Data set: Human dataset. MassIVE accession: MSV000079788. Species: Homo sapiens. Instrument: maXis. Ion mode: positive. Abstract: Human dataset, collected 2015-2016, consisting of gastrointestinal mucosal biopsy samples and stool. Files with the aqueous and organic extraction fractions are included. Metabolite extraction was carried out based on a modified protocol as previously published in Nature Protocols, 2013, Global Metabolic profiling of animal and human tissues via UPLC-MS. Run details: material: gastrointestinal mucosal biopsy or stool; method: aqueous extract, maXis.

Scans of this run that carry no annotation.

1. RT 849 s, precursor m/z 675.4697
675.468 <100.0>
672.783 <26.6>
672.451 <23.5>
673.770 <13.6>
501.333 <13.1>
673.100 <12.1>
673.445 <9.5>
672.109 <9.1>
338.791 <8.8>
645.183 <8.0>
655.952 <7.6>
103.072 <7.5>
662.454 <7.4>
158.958 <7.3>
403.228 <7.0>
351.200 <7.0>
629.750 <6.7>
175.123 <6.6>
197.187 <6.6>
381.284 <6.5>
166.091 <6.2>
527.406 <6.2>
652.438 <6.2>
672.607 <6.2>
537.381 <6.1>
184.905 <6.0>
188.100 <5.9>
181.187 <5.9>
389.023 <5.9>

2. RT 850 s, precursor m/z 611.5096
611.508 <100.0>
609.495 <39.6>
608.748 <32.9>
133.083 <29.4>
609.408 <24.1>
609.072 <23.2>
345.298 <18.6>
337.242 <18.4>
455.359 <18.2>
325.206 <17.2>
188.776 <16.6>
89.013 <16.3>
609.737 <16.1>
183.093 <15.9>
147.999 <15.6>
257.240 <15.4>
173.090 <14.9>
283.161 <14.7>
183.211 <14.3>
188.098 <14.0>
471.369 <14.0>
429.324 <13.8>
563.374 <13.8>
453.160 <13.6>
609.947 <13.6>
229.105 <13.1>

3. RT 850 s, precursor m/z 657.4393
657.436 <100.0>
653.961 <37.5>
654.445 <27.0>
654.949 <16.2>
655.462 <16.2>
655.540 <14.9>
625.440 <14.8>
221.136 <14.2>
190.898 <13.5>
638.099 <13.3>
257.299 <13.1>
151.088 <12.9>
641.900 <12.9>
615.077 <12.8>
653.443 <12.8>
638.752 <12.6>
139.076 <12.4>
655.885 <12.2>
157.101 <12.0>
199.095 <12.0>
188.097 <11.8>
466.793 <11.7>
624.454 <11.7>
617.193 <11.3>
642.479 <11.3>
315.180 <11.1>
576.366 <10.9>

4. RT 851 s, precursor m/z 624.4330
622.013 <100.0>
624.433 <37.5>
539.992 <18.7>
477.976 <8.5>
475.982 <6.1>
393.961 <5.3>
558.003 <5.0>
455.976 <4.0>
415.961 <3.9>
413.968 <3.2>
540.994 <3.1>
289.938 <3.1>

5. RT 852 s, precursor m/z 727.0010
727.002 <100.0>
725.479 <18.4>
316.708 <15.1>
221.161 <13.9>
227.173 <11.1>
672.781 <11.1>
117.089 <10.8>
286.191 <9.6>
647.281 <9.0>
706.476 <9.0>
724.497 <8.8>
701.803 <8.5>
296.177 <8.4>
624.436 <8.4>
402.812 <8.3>
707.148 <8.1>
201.031 <8.0>
177.110 <7.9>
215.195 <7.8>
235.175 <7.8>
575.442 <7.7>
624.928 <7.7>
345.244 <7.5>
584.350 <7.5>
322.243 <7.4>
581.888 <7.3>
395.327 <7.2>
459.283 <7.2>
286.807 <7.0>
525.347 <7.0>
580.416 <7.0>
141.158 <6.9>
665.898 <6.9>

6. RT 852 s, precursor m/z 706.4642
706.463 <100.0>
704.485 <60.2>
702.779 <24.9>
703.436 <24.9>
184.891 <24.3>
703.475 <20.8>
687.772 <19.4>
284.807 <18.7>
436.770 <17.4>
161.168 <15.5>
679.757 <15.1>
621.405 <14.1>
191.049 <14.0>
624.430 <14.0>
392.254 <13.8>
182.906 <13.6>
264.205 <13.6>
389.245 <13.6>
262.173 <13.2>
279.193 <13.2>
295.900 <13.2>
675.178 <12.8>
233.162 <12.6>
653.771 <12.6>
675.453 <12.6>
161.111 <12.5>
322.232 <12.3>
693.062 <12.3>
166.095 <12.1>
174.061 <11.9>
194.114 <11.7>
390.249 <11.7>
120.001 <11.5>
592.034 <11.5>
682.799 <11.5>
704.818 <11.5>

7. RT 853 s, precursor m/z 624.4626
622.043 <100.0>
624.464 <29.2>
540.019 <13.1>
478.000 <7.3>
558.023 <6.7>
476.005 <4.6>
413.990 <4.1>
455.995 <3.7>
393.978 <3.5>
331.962 <3.3>
415.980 <3.0>

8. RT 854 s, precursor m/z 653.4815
653.484 <100.0>
460.300 <31.7>
284.830 <19.2>
343.228 <18.9>
203.784 <15.7>
621.427 <14.5>
141.162 <14.2>
525.422 <12.7>
447.202 <12.2>
609.102 <12.2>
172.113 <11.7>
628.764 <11.5>
315.307 <11.4>
229.219 <11.2>
313.139 <11.2>
451.809 <11.2>
337.749 <11.0>
352.919 <10.9>
651.521 <10.9>
651.476 <10.7>
175.009 <10.2>
549.362 <10.2>

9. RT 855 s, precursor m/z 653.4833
653.486 <100.0>
117.094 <12.2>
190.910 <9.8>
158.968 <9.7>
284.818 <9.7>
562.017 <8.4>
628.456 <8.3>
624.475 <8.1>
107.971 <7.9>
315.296 <7.8>
156.999 <7.7>
629.449 <7.6>
399.285 <7.4>
279.187 <7.3>
403.255 <7.3>
588.543 <7.3>
252.875 <7.1>
257.198 <7.1>
327.231 <6.9>
468.800 <6.9>
139.071 <6.8>
233.185 <6.8>
253.118 <6.8>
564.474 <6.8>
612.439 <6.8>
651.396 <6.8>
570.446 <6.6>

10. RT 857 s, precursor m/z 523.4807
523.482 <100.0>
270.162 <10.4>
311.260 <7.1>
158.967 <7.0>
521.351 <6.7>
393.345 <6.5>
341.967 <5.4>
325.213 <4.9>
92.079 <4.7>
133.086 <4.7>
283.120 <4.6>
190.903 <4.4>
209.919 <4.4>
251.990 <4.4>
257.077 <4.4>
318.977 <4.4>
411.084 <4.4>
248.067 <4.2>
255.060 <4.2>
213.143 <4.1>
411.370 <4.1>
480.897 <4.0>
184.891 <3.9>
521.846 <3.9>
307.128 <3.8>
479.460 <3.8>
248.844 <3.8>
298.354 <3.8>
203.030 <3.7>
521.292 <3.7>
233.115 <3.6>
485.406 <3.6>

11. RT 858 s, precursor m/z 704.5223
704.525 <100.0>
701.833 <11.2>
702.425 <11.1>
701.487 <10.9>
702.812 <10.8>
373.240 <10.5>
702.148 <10.0>
648.479 <9.6>
321.219 <8.7>
226.954 <8.3>
141.168 <8.0>
692.895 <7.9>
702.491 <7.6>
683.478 <7.5>
358.289 <7.4>
613.958 <7.4>
616.857 <7.4>
649.447 <7.3>
317.223 <7.2>
190.908 <7.0>
199.213 <6.7>
168.114 <6.6>
455.304 <6.6>
496.349 <6.5>
567.399 <6.5>
604.586 <6.5>
159.967 <6.4>
177.116 <6.4>
433.295 <6.4>
648.768 <6.4>
664.133 <6.4>
700.840 <6.4>
243.255 <6.3>
698.800 <6.3>

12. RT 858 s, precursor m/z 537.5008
537.497 <100.0>
202.952 <19.4>
535.338 <17.7>
200.955 <11.7>
359.339 <9.6>
296.304 <9.0>
491.348 <8.6>
147.117 <8.3>
109.098 <8.2>
140.048 <8.2>
166.809 <8.0>
203.071 <7.8>
357.232 <7.7>
365.029 <7.7>
201.129 <7.6>
157.109 <7.3>
175.020 <7.3>
183.058 <7.3>
268.827 <7.3>
184.890 <7.2>
213.016 <7.0>
210.085 <6.9>
395.091 <6.9>
284.821 <6.8>
158.968 <6.6>
243.841 <6.6>
476.004 <6.5>
199.046 <6.3>
288.241 <6.3>
332.869 <6.3>
375.224 <6.3>
392.311 <6.3>
242.264 <6.1>
253.125 <6.0>
474.517 <6.0>
190.905 <5.7>

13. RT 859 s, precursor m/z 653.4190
653.419 <100.0>
389.216 <4.5>
226.936 <3.9>
206.135 <3.8>
634.367 <3.8>
586.460 <3.6>
409.264 <3.5>
625.312 <3.5>
111.106 <3.5>
238.138 <3.5>
364.175 <3.5>
300.953 <3.4>
554.820 <3.4>
547.819 <3.3>
635.644 <3.3>
158.971 <3.3>
141.153 <3.2>
625.392 <3.2>
629.275 <3.2>
651.690 <3.1>

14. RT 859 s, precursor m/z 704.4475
704.450 <100.0>
702.425 <12.2>
702.758 <11.3>
141.155 <10.7>
701.433 <10.7>
431.225 <10.3>
682.087 <9.7>
408.259 <8.2>
496.819 <8.2>
595.243 <7.4>
240.213 <7.1>
313.181 <7.1>
511.345 <7.0>
701.764 <7.0>
287.186 <6.9>
145.115 <6.8>
325.091 <6.8>
344.732 <6.8>
701.003 <6.8>
286.183 <6.5>
658.375 <6.5>
524.310 <6.4>
702.156 <6.3>
177.097 <6.2>
371.206 <6.2>
702.068 <6.2>
702.102 <6.2>
357.202 <6.1>
216.904 <6.0>
657.734 <6.0>
662.098 <5.9>
564.332 <5.8>

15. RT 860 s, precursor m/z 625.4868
621.980 <100.0>
625.489 <56.8>
622.984 <49.7>
539.963 <14.5>
477.951 <9.1>
557.968 <9.0>
540.965 <8.9>
331.928 <8.6>
623.326 <7.6>
558.974 <6.4>
623.371 <6.0>
623.708 <6.0>
623.479 <5.7>
393.942 <5.0>
566.298 <4.9>
503.286 <4.1>
455.949 <4.1>
222.144 <3.8>
395.303 <3.7>
385.320 <3.7>
248.901 <3.6>
347.198 <3.5>
132.095 <3.4>
475.953 <3.4>
478.951 <3.4>
522.344 <3.4>
249.974 <3.3>
554.989 <3.3>
623.100 <3.3>
142.946 <3.2>
255.028 <3.2>
373.201 <3.2>
552.355 <3.1>

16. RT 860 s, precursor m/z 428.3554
428.355 <100.0>
413.343 <11.9>
366.370 <10.8>
165.079 <9.9>
213.037 <9.7>
249.071 <9.1>
158.950 <8.3>
371.228 <7.9>
426.060 <7.7>
412.331 <7.5>
161.005 <7.3>
140.043 <7.1>
294.921 <7.1>
151.131 <6.9>
310.223 <6.7>
324.944 <6.7>
226.935 <6.6>
391.793 <6.6>
231.078 <6.3>
255.028 <6.3>
121.095 <6.2>
267.136 <6.0>
311.271 <6.0>
361.237 <6.0>
262.082 <5.8>
409.686 <5.8>
227.008 <5.7>
356.951 <5.7>
400.318 <5.7>
384.217 <5.6>
385.157 <5.6>
291.131 <5.4>
264.980 <4.9>
315.073 <4.9>
395.046 <4.9>
426.171 <4.9>

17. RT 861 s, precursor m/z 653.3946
653.396 <100.0>
255.132 <3.1>
318.667 <3.0>
650.375 <2.7>
569.362 <2.7>
639.007 <2.5>
407.084 <2.4>
295.846 <2.3>
258.260 <2.3>
215.091 <2.2>
371.078 <2.2>
454.243 <2.2>
325.182 <2.2>
629.037 <2.2>
644.632 <2.1>
602.327 <2.1>
607.529 <2.1>
628.693 <2.1>

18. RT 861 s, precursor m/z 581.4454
581.444 <100.0>
579.427 <22.3>
579.285 <18.9>
176.049 <10.5>
174.996 <9.0>
328.187 <7.0>
507.356 <6.1>
352.281 <5.8>
403.926 <5.7>
561.806 <5.6>
207.041 <5.5>
579.346 <5.5>
311.227 <5.3>
297.273 <5.2>
198.102 <5.1>
578.293 <5.1>
579.579 <5.1>
199.065 <5.1>
355.227 <5.1>
229.119 <5.0>
220.943 <4.9>
445.331 <4.9>
211.009 <4.8>
563.178 <4.8>
190.025 <4.7>
446.099 <4.6>
539.221 <4.6>
400.008 <4.5>
254.026 <4.4>
303.114 <4.4>
157.012 <4.3>
285.783 <4.3>
410.162 <4.2>
579.665 <4.2>

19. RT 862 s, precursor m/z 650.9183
648.030 <100.0>
647.360 <93.3>
648.704 <77.1>
648.365 <71.4>
649.026 <69.0>
649.359 <56.7>
487.263 <51.9>
629.028 <42.8>
587.384 <41.9>
315.262 <40.5>
285.783 <38.6>
345.221 <36.7>
141.151 <36.2>
157.089 <36.2>
177.096 <34.3>
186.100 <33.8>
315.308 <33.3>
439.345 <33.3>
428.238 <32.4>
420.246 <31.9>
620.111 <31.9>
395.264 <31.4>
617.376 <31.4>
158.945 <31.0>
240.112 <30.5>
331.167 <30.5>
496.780 <30.5>
373.294 <30.0>

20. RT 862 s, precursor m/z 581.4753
581.477 <100.0>
579.316 <48.0>
579.455 <30.9>
311.231 <9.2>
362.195 <7.8>
579.787 <7.4>
177.094 <7.2>
184.970 <7.2>
214.064 <7.2>
315.205 <7.1>
226.940 <7.0>
397.153 <7.0>
506.381 <7.0>
375.214 <6.5>
141.155 <6.4>
273.908 <6.4>
312.912 <6.4>
345.210 <6.4>
573.668 <6.4>
297.077 <6.3>
354.980 <6.3>
219.271 <6.2>
485.423 <6.2>
175.113 <6.1>
395.266 <6.1>
148.966 <6.0>
388.380 <6.0>
300.172 <5.8>
216.911 <5.7>
456.074 <5.7>
578.367 <5.7>
185.067 <5.6>
193.012 <5.6>
238.240 <5.6>
355.268 <5.5>
140.033 <5.4>

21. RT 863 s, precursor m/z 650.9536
647.408 <100.0>
648.730 <99.2>
649.072 <52.7>
649.386 <38.6>
647.753 <37.4>
430.910 <36.9>
649.181 <34.9>
315.159 <34.4>
629.041 <29.1>
630.717 <28.6>
629.395 <27.8>
176.119 <27.4>
317.149 <27.4>
168.094 <27.0>
282.798 <27.0>
631.886 <27.0>
371.213 <26.6>
548.308 <26.6>
141.156 <26.1>
494.605 <26.1>

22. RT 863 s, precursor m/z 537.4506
537.453 <100.0>
535.291 <29.5>
401.243 <9.7>
184.880 <7.9>
235.008 <7.8>
158.953 <7.4>
327.002 <7.4>
163.014 <7.1>
133.002 <6.9>
504.767 <6.9>
240.213 <6.6>
231.043 <6.5>
287.144 <6.4>
409.151 <6.4>
270.298 <6.2>
175.024 <6.0>
329.216 <6.0>
495.423 <6.0>
68.074 <5.9>
534.796 <5.8>
371.150 <5.7>
382.177 <5.6>
436.336 <5.6>
224.045 <5.5>
299.174 <5.5>
343.202 <5.5>
404.219 <5.5>
315.173 <5.3>
297.320 <5.2>
318.769 <5.2>
309.154 <5.1>
413.960 <5.1>
535.429 <5.1>
200.931 <5.0>
243.237 <5.0>
284.801 <5.0>

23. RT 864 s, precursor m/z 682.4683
682.472 <100.0>
679.448 <16.6>
157.103 <12.1>
267.120 <11.4>
319.870 <11.2>
199.200 <11.1>
629.740 <10.9>
662.448 <10.9>
658.096 <10.4>
208.110 <10.2>
627.642 <10.2>
200.207 <10.1>
545.383 <9.9>
331.205 <9.7>
496.312 <9.7>
177.108 <9.5>
663.451 <9.5>
523.847 <9.4>
662.776 <9.4>
301.274 <9.1>
566.340 <9.1>
667.702 <8.9>
148.976 <8.8>
680.408 <8.8>
273.940 <8.6>
444.003 <8.6>
623.436 <8.6>

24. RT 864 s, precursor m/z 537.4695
537.469 <100.0>
535.306 <26.2>
343.221 <8.3>
296.285 <6.5>
535.904 <6.0>
297.291 <5.9>
491.417 <5.8>
321.853 <5.5>
236.017 <5.2>
345.047 <5.1>
199.060 <5.0>
242.238 <5.0>
240.290 <4.9>
301.136 <4.8>
534.357 <4.7>
534.490 <4.6>
214.210 <4.5>
299.180 <4.5>
164.880 <4.3>
229.214 <4.3>
298.308 <4.3>
354.965 <4.3>
269.059 <4.3>
373.223 <4.3>
240.219 <4.2>
312.255 <4.2>
401.173 <4.2>
176.059 <4.1>
293.241 <4.1>
268.815 <4.0>
101.069 <3.9>
107.961 <3.9>
216.915 <3.9>
284.827 <3.9>
200.936 <3.8>

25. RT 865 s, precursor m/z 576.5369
195.116 <100.0>
133.086 <33.1>
196.118 <20.8>
258.101 <15.5>
184.063 <14.4>
574.894 <14.2>
372.240 <14.0>
475.136 <14.0>
191.120 <13.7>
133.973 <13.3>
330.732 <13.1>
291.227 <12.7>
445.148 <12.7>
574.277 <12.7>
511.401 <12.2>
255.226 <12.0>
297.135 <12.0>
573.510 <12.0>
201.034 <11.4>
151.093 <11.2>
284.810 <11.2>
177.104 <10.9>
216.912 <10.9>
315.187 <10.9>
327.218 <10.9>
431.242 <10.9>
573.376 <10.9>
135.084 <10.7>
297.066 <10.7>
169.188 <10.5>
371.144 <10.5>
217.073 <10.3>
170.959 <10.1>
403.218 <10.1>
94.063 <9.9>
305.092 <9.7>

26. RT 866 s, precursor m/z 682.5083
682.508 <100.0>
117.094 <8.4>
315.293 <8.0>
409.282 <7.9>
653.487 <7.4>
592.433 <7.3>
256.209 <7.2>
375.255 <7.0>
76.100 <6.6>
473.340 <6.4>
239.143 <6.1>
261.116 <6.1>
603.440 <6.1>
657.799 <6.1>
371.252 <6.0>
660.731 <6.0>
283.204 <5.9>
440.358 <5.9>
632.962 <5.9>
615.391 <5.8>
135.004 <5.7>
175.136 <5.7>
657.454 <5.7>
144.083 <5.5>
243.181 <5.5>
112.931 <5.4>
341.208 <5.3>
339.246 <5.2>

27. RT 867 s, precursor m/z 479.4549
479.455 <100.0>
343.232 <18.2>
415.280 <16.3>
190.911 <13.3>
213.254 <13.3>
338.145 <11.5>
471.422 <11.3>
107.974 <10.8>
175.045 <10.3>
185.051 <10.1>
476.333 <9.4>
477.434 <9.2>
158.963 <9.0>
284.296 <9.0>
273.942 <8.9>
294.948 <8.9>
251.068 <8.5>
345.244 <8.3>
346.249 <8.3>
211.076 <8.1>
477.321 <8.0>
213.022 <7.8>
315.194 <7.6>
331.214 <7.4>
165.055 <7.3>
467.249 <7.3>
140.072 <7.1>
281.098 <7.1>
280.159 <6.5>
234.938 <6.4>
243.050 <6.4>
343.274 <6.4>
388.113 <6.2>
436.217 <6.0>
477.401 <5.8>
477.251 <5.5>

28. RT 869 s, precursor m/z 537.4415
537.442 <100.0>
535.282 <18.2>
343.190 <5.1>
298.289 <4.3>
333.204 <4.2>
158.966 <4.1>
184.872 <4.1>
255.042 <3.9>
493.130 <3.9>
236.093 <3.7>
396.085 <3.7>
514.527 <3.7>
521.190 <3.7>
368.931 <3.6>
369.114 <3.6>
353.208 <3.6>
330.289 <3.5>
523.425 <3.4>
159.983 <3.4>
283.268 <3.4>
308.754 <3.4>
311.288 <3.4>
175.008 <3.3>
241.237 <3.3>
297.281 <3.3>
367.112 <3.3>
480.177 <3.3>
521.244 <3.3>
195.124 <3.2>
242.225 <3.2>
535.660 <3.2>
502.933 <3.1>
240.218 <3.1>
312.790 <3.1>
436.096 <3.1>
137.092 <3.0>

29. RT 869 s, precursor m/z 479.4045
479.404 <100.0>
343.195 <16.7>
344.203 <14.3>
148.966 <12.1>
391.293 <10.4>
476.395 <9.5>
477.265 <8.8>
166.143 <8.4>
195.079 <8.4>
321.217 <8.4>
175.018 <8.1>
89.990 <8.0>
203.046 <7.7>
125.019 <7.4>
200.947 <7.4>
269.137 <7.3>
477.211 <7.2>
240.219 <7.0>
285.796 <7.0>
312.081 <7.0>
370.777 <7.0>
416.935 <7.0>
175.055 <6.7>
257.134 <6.7>
160.897 <6.5>
477.387 <6.5>
219.079 <6.3>
191.897 <6.2>
409.774 <6.2>
184.869 <5.6>
327.208 <5.6>
447.216 <5.6>
329.777 <5.3>
423.241 <5.3>
431.109 <5.3>
101.058 <5.0>

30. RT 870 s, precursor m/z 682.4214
682.423 <100.0>
199.184 <3.5>
175.118 <3.2>
256.169 <3.2>
677.110 <2.9>
680.177 <2.6>
229.188 <2.6>
221.118 <2.5>
627.356 <2.4>
680.755 <2.4>
331.172 <2.4>
640.684 <2.4>
164.073 <2.3>
216.900 <2.3>
162.128 <2.2>
269.189 <2.2>
662.721 <2.2>
250.163 <2.1>
599.017 <2.1>
673.438 <2.1>

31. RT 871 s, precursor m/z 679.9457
117.077 <100.0>
676.390 <89.8>
677.064 <83.0>
678.054 <74.4>
257.215 <73.3>
676.907 <72.2>
678.394 <54.5>
655.057 <52.3>
233.149 <50.0>
158.955 <49.4>
677.392 <48.3>
159.123 <47.2>
536.697 <46.0>
559.841 <43.8>
252.132 <43.2>
242.167 <42.6>
648.369 <42.0>
146.080 <41.5>
141.157 <40.9>
315.259 <40.9>
470.239 <39.8>
400.220 <39.2>
563.308 <39.2>
633.705 <39.2>
580.256 <38.6>
285.192 <38.1>
675.608 <38.1>
360.722 <37.5>
363.191 <37.5>
461.235 <37.5>
480.227 <37.5>

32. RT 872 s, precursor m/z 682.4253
682.428 <100.0>
117.078 <3.6>
371.204 <3.5>
141.152 <3.1>
680.362 <2.9>
158.956 <2.7>
679.405 <2.6>
216.898 <2.5>
396.323 <2.5>
630.381 <2.4>
446.235 <2.3>
395.208 <2.2>
459.247 <2.2>
467.888 <2.2>
658.403 <2.2>
680.880 <2.1>
157.087 <2.1>
273.145 <2.0>
277.171 <2.0>
337.208 <2.0>
485.279 <2.0>

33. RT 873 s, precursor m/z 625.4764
621.971 <100.0>
625.474 <64.9>
622.971 <54.1>
623.317 <29.1>
539.958 <22.4>
623.975 <14.7>
291.909 <11.5>
557.963 <9.2>
331.918 <8.3>
317.160 <8.2>
477.942 <8.0>
167.985 <7.7>
355.252 <7.7>
413.932 <7.7>
478.944 <7.6>
540.961 <7.4>
349.924 <7.2>
290.903 <7.1>
623.701 <6.8>
393.931 <6.6>
599.843 <6.2>
622.101 <6.2>
387.200 <6.1>
588.848 <6.0>
227.900 <5.8>
292.905 <5.8>
415.936 <5.8>
289.916 <5.7>
206.922 <5.7>
172.103 <5.6>
526.248 <5.6>
622.151 <5.5>
210.892 <5.3>
496.296 <5.3>
541.953 <5.3>
438.250 <5.1>

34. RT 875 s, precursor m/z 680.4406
678.041 <100.0>
677.398 <78.9>
279.173 <64.5>
678.363 <60.0>
677.713 <52.2>
177.092 <47.8>
249.126 <45.6>
621.346 <45.6>
217.109 <45.0>
242.157 <40.6>
373.731 <40.6>
162.102 <38.9>
157.108 <38.3>
165.087 <38.3>
561.321 <37.8>
180.934 <36.7>
257.214 <36.1>
516.300 <35.5>
675.980 <35.5>
175.109 <35.0>
108.147 <34.4>
265.072 <34.4>
445.087 <33.3>
501.378 <33.3>
103.061 <32.8>
343.184 <32.8>
475.233 <32.2>

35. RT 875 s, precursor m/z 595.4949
595.494 <100.0>
593.478 <7.5>
158.951 <6.9>
433.200 <5.5>
323.023 <5.3>
432.003 <5.3>
226.946 <5.0>
390.257 <4.7>
593.550 <4.7>
170.085 <4.3>
205.062 <4.3>
252.091 <4.2>
304.161 <4.2>
340.127 <4.2>
555.409 <4.2>
339.980 <4.2>
326.846 <4.1>
593.425 <4.1>
257.172 <4.0>
283.252 <4.0>
305.963 <4.0>
573.519 <3.9>
593.365 <3.8>
552.251 <3.7>
312.278 <3.7>
341.286 <3.7>
454.253 <3.7>
315.172 <3.6>
418.221 <3.6>
548.065 <3.6>
218.902 <3.5>
450.212 <3.5>

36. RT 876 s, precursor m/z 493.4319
493.432 <100.0>
491.275 <20.2>
490.311 <11.2>
182.119 <10.9>
138.129 <9.9>
205.036 <9.3>
184.875 <8.8>
254.092 <8.8>
327.061 <8.8>
146.989 <8.3>
272.228 <7.7>
281.095 <7.4>
218.914 <7.1>
167.917 <7.0>
203.054 <7.0>
382.276 <7.0>
158.953 <6.8>
300.177 <6.8>
207.162 <6.5>
490.396 <6.5>
323.123 <6.1>
313.192 <5.9>
314.157 <5.8>
427.055 <5.5>
190.890 <5.2>
490.453 <5.2>
172.102 <4.9>
352.093 <4.7>
430.096 <4.6>

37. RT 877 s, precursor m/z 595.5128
595.514 <100.0>
128.960 <11.6>
190.023 <10.3>
235.170 <10.1>
593.381 <9.6>
255.052 <9.2>
374.851 <8.7>
257.244 <8.4>
190.896 <7.7>
419.259 <7.6>
593.352 <7.5>
221.916 <7.3>
343.210 <7.3>
142.055 <6.9>
215.155 <6.9>
377.419 <6.8>
232.886 <6.7>
301.268 <6.7>
324.041 <6.7>
563.382 <6.7>
260.984 <6.5>

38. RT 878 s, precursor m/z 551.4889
551.487 <100.0>
158.963 <5.2>
337.938 <5.1>
415.211 <5.0>
257.104 <5.0>
231.112 <4.8>
301.225 <4.6>
474.364 <4.6>
146.922 <4.6>
183.071 <4.6>
241.041 <4.4>
310.387 <4.4>
381.159 <4.4>
279.224 <3.9>
132.986 <3.9>
181.145 <3.9>
202.942 <3.9>
144.998 <3.7>
191.894 <3.7>
219.059 <3.7>
434.234 <3.7>
190.021 <3.7>
130.979 <3.6>
246.088 <3.6>
510.969 <3.6>
383.171 <3.5>
414.284 <3.5>
243.224 <3.3>
316.189 <3.3>
211.139 <3.3>
443.328 <3.3>
536.229 <3.3>
332.827 <3.2>
349.172 <3.2>
433.345 <3.2>
437.879 <3.2>

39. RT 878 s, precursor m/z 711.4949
711.497 <100.0>
158.963 <7.1>
257.238 <5.9>
663.757 <4.5>
707.800 <4.1>
539.835 <4.1>
662.779 <4.1>
199.096 <4.0>
703.520 <3.9>
333.201 <3.9>
709.463 <3.9>
200.956 <3.8>
112.130 <3.8>
145.080 <3.8>
497.401 <3.8>
611.393 <3.8>
512.381 <3.6>
509.222 <3.6>
117.091 <3.5>
508.855 <3.5>
587.913 <3.5>
227.170 <3.4>
294.200 <3.4>
535.277 <3.4>
691.789 <3.3>
103.074 <3.3>
345.260 <3.3>
645.424 <3.3>
597.572 <3.2>
667.460 <3.2>
669.423 <3.2>
693.782 <3.2>

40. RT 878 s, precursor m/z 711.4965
711.495 <100.0>
199.200 <6.0>
159.133 <5.1>
505.324 <4.3>
511.394 <4.3>
158.960 <4.2>
344.242 <4.0>
443.295 <4.0>
569.438 <3.9>
117.090 <3.7>
680.511 <3.6>
682.476 <3.5>
554.397 <3.2>
291.123 <3.2>
312.320 <3.2>
633.977 <3.2>
464.819 <3.1>
664.427 <3.1>
375.298 <3.0>
396.300 <3.0>
709.710 <3.0>
447.281 <2.9>
667.409 <2.9>
315.296 <2.9>
330.222 <2.9>
552.317 <2.8>
